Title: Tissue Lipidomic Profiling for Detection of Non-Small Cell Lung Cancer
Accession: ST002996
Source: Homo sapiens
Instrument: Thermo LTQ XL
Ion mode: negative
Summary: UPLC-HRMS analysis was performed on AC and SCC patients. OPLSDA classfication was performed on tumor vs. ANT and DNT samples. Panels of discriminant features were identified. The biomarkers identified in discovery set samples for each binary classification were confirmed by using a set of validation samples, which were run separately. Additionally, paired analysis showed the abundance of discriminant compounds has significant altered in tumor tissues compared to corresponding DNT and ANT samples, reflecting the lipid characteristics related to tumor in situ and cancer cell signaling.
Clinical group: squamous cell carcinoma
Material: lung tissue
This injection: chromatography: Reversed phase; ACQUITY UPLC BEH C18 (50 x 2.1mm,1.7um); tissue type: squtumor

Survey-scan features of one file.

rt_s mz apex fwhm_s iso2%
132 435.3483 2.5e5 7 -
132 329.2488 2.0e5 8 -
132 369.1211 1.9e5 13 -
132 115.9194 1.8e5 22 -
132 248.0823 1.8e5 20 -
132 459.1294 1.2e5 11 -
132 397.3325 1.1e5 6 -
132 470.1268 9.8e4 14 -
132 437.2873 9.4e4 9 -
132 115.0195 8.9e4 21 -
132 176.9613 8.5e4 48 -
132 353.2006 7.7e4 16 -
132 300.0886 7.6e4 15 -
132 467.3747 7.4e4 12 -
132 423.3484 7.3e4 7 -
132 238.0730 7.3e4 58 -
132 421.2270 7.0e4 16 -
132 308.0405 6.8e4 12 -
132 266.0882 6.7e4 14 -
132 115.0387 6.2e4 182 -
132 433.3327 5.7e4 6 -
132 310.9312 5.0e4 7 -
133 265.1480 4.5e5 18 -
133 311.1689 3.1e5 13 -
133 242.1760 3.0e5 10 -
133 139.0059 2.8e5 21 -
133 478.3305 2.7e5 10 -
133 378.0892 2.4e5 28 -
133 189.0569 1.7e5 13 -
133 383.3170 1.6e5 8 -
133 189.0075 1.5e5 160 -
133 199.0619 1.5e5 99 -
133 235.0625 1.5e5 20 -
133 447.3485 1.5e5 9 -
133 473.3640 1.5e5 9 -
133 473.2827 1.3e5 14 -
133 593.4792 1.3e5 11 -
133 1008.9255 1.2e5 11 -
133 381.1740 1.0e5 9 -
133 355.3220 9.6e4 10 -
133 456.1298 9.2e4 9 -
133 453.1302 8.3e4 8 -
133 532.1776 8.0e4 64 -
133 187.0370 7.7e4 12 -
133 242.9433 7.7e4 20 -
133 146.9601 7.4e4 105 -
133 321.2107 7.2e4 15 -
133 212.0824 6.9e4 44 -
133 545.4225 6.7e4 8 -
133 304.9142 6.2e4 9 -
133 221.1542 5.9e4 9 -
133 449.3641 5.9e4 6 -
133 786.4936 5.5e4 7 -
134 622.4098 4.0e5 11 -
134 150.0298 1.3e5 83 -
134 222.0416 1.1e5 140 -
134 457.1287 1.1e5 9 -
134 168.9884 5.2e4 30 -
134 259.0622 5.1e4 14 -
135 357.2802 2.3e5 7 -
135 530.1777 1.1e5 18 -
135 488.3410 6.2e4 6 -
135 219.0671 5.8e4 36 -
136 158.9745 3.3e5 20 -
136 250.0820 6.8e4 19 -
136 247.0624 5.7e4 55 -
136 116.9272 5.6e4 16 -
136 372.2854 5.5e4 12 -
138 379.0827 4.7e5 41 -
138 231.9313 3.0e5 21 -
138 228.7983 1.2e5 37 -
138 117.0195 1.1e5 52 -
138 360.7150 8.7e4 56 -
138 135.9698 8.7e4 18 -
138 134.0460 8.2e4 164 -
138 164.0344 7.3e4 70 -
138 322.0831 7.3e4 8 -
138 397.2267 6.3e4 11 -
138 207.0407 5.5e4 14 -
138 285.0455 5.3e4 13 -
138 277.0733 4.9e4 9 -
139 260.7719 4.7e5 15 -
139 197.8516 3.4e5 13 -
139 176.8253 2.7e5 12 -
139 195.8546 2.6e5 14 -
139 187.9412 2.0e5 19 -
139 108.0190 1.9e5 37 -
139 481.2992 1.8e5 7 -
139 180.8586 1.5e5 14 -
139 199.8489 1.4e5 16 -
139 212.8489 1.3e5 15 -
139 196.8421 1.2e5 8 -
139 116.3268 1.2e5 8 -
139 595.2623 6.7e4 11 -
139 551.2859 6.4e4 14 -
139 265.0553 5.3e4 21 -
139 229.0726 5.3e4 14 -
139 164.9932 5.1e4 11 -
139 221.0243 4.6e4 16 -
140 533.2920 3.1e5 13 -
140 931.6177 2.8e5 8 -
140 506.1422 2.6e5 9 56
140 953.5997 1.2e5 8 -
140 1024.9195 8.9e4 8 -
140 380.7144 8.6e4 12 -
140 293.0685 6.6e4 11 -
140 208.8481 6.3e4 6 -
140 611.1450 5.4e4 7 -
140 228.0412 5.1e4 7 -
140 216.0409 4.9e4 67 -
140 180.8549 4.8e4 8 -
141 655.4223 2.4e5 8 -
141 177.8590 1.2e5 14 -
141 510.1380 8.3e4 8 -
141 994.5918 8.2e4 6 -
141 179.8594 8.2e4 13 -
141 206.8502 6.8e4 14 -
141 198.8391 6.6e4 9 -
141 171.0555 6.2e4 190 -
141 125.0232 6.0e4 42 -
141 248.8492 5.7e4 9 -
141 166.0137 5.2e4 33 -
141 139.0501 5.1e4 52 -
141 136.8905 4.9e4 9 -
142 264.7665 3.3e5 13 -
142 534.3567 3.0e5 14 -
142 504.1462 1.9e5 11 -
142 134.8935 1.7e5 14 -
142 266.7644 1.2e5 14 -
142 178.8580 1.1e5 16 -
142 601.2796 1.0e5 14 -
142 275.0691 9.2e4 27 -
142 210.8482 8.6e4 16 -
142 209.8492 8.4e4 12 -
142 151.0390 6.9e4 14 -
142 552.3588 5.7e4 11 -
142 287.7910 4.6e4 13 -
143 547.3664 3.0e5 8 -
143 308.9843 2.2e5 29 -
143 454.3227 1.8e5 7 -
143 550.2831 1.6e5 18 -
143 406.1092 1.3e5 50 -
143 174.8600 1.0e5 15 -
143 648.4255 9.4e4 15 -
143 117.0194 8.5e4 9 -
143 176.8581 8.3e4 15 -
143 182.8607 7.5e4 14 -
143 162.8381 6.9e4 14 -
143 211.0255 6.3e4 168 -
143 124.0028 5.5e4 19 -
143 250.1448 5.0e4 41 -
143 226.0730 4.8e4 66 -
143 226.0618 4.7e4 14 -
145 197.8073 1.6e5 13 -
145 195.8102 1.6e5 11 -
145 147.0301 1.3e5 85 -
145 160.8410 8.1e4 16 -
145 199.8043 7.7e4 15 -
145 445.0853 6.8e4 6 -
145 458.3310 6.7e4 12 -
145 251.0573 5.9e4 43 -
145 214.0253 5.6e4 20 -
145 169.0398 5.1e4 50 -
146 107.0237 5.2e5 170 -
146 226.8009 4.8e5 74 -
146 890.5413 6.5e4 7 -
146 204.0408 5.8e4 24 -
146 187.0141 5.3e4 64 -
146 146.0712 5.1e4 45 -
146 217.8354 4.7e4 46 -
147 174.0664 1.3e5 206 -
147 136.8620 1.2e5 29 -
147 307.2644 1.2e5 12 -
147 484.3472 8.1e4 15 -
147 179.0352 7.8e4 190 -
147 199.0254 5.7e4 33 -
147 238.0367 5.2e4 34 -
148 188.0094 8.0e4 21 -
148 131.0701 6.5e4 157 -
148 131.0432 4.7e4 43 -
149 577.3753 2.6e5 11 -
149 318.7375 2.5e5 51 -
149 560.3723 8.4e4 10 -
149 237.0778 6.4e4 65 -
149 247.8096 5.3e4 37 -
150 117.0195 1.2e5 26 -
152 316.7393 5.5e5 52 -
152 130.0398 4.5e5 252 -
153 255.8438 2.2e5 41 -
153 257.8420 9.4e4 47 -
153 126.0296 5.0e4 44 -
153 232.0623 4.9e4 40 -
154 495.3153 2.9e5 9 -
154 193.0346 5.1e4 40 -
154 221.0575 5.1e4 27 -
155 479.3203 4.2e5 15 -
155 1074.9186 1.6e5 11 -
155 169.0861 8.1e4 60 -
155 1028.9135 7.8e4 6 -
156 253.0441 4.7e4 36 -
